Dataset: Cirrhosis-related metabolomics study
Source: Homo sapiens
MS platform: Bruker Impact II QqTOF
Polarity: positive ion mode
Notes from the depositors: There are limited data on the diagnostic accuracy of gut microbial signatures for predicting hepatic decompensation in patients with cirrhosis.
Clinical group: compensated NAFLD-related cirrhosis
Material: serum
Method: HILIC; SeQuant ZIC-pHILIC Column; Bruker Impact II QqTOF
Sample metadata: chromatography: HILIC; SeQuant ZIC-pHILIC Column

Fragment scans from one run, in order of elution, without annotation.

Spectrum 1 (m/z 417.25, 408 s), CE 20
155.02 999

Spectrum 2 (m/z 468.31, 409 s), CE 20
468.32 999
393.25 78
313.28 76
184.08 588
104.11 465

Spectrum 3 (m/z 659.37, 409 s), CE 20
659.39 612
642.41 528
642.36 765
641.91 836
466.32 617
448.31 609
431.32 600
430.30 999

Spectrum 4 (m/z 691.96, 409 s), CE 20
689.57 416
683.94 342
683.44 393
682.44 412
676.94 630
676.44 441
518.33 605
184.08 999

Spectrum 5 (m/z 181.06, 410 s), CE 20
69.04 999

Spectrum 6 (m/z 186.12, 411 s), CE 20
128.07 999
100.08 772

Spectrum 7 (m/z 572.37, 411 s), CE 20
572.38 603
570.36 999
565.87 491
565.36 585
184.08 598
104.11 519

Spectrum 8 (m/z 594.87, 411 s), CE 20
586.37 999

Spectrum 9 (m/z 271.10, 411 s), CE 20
139.06 999

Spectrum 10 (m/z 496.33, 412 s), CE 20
496.35 931
478.34 54
258.12 20
185.08 49
184.08 999
105.11 32
104.11 625
86.10 31

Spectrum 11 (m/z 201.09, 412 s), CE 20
90.06 321
84.05 999

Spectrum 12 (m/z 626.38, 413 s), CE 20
626.37 285
620.90 199
432.32 340
415.31 331
414.31 999
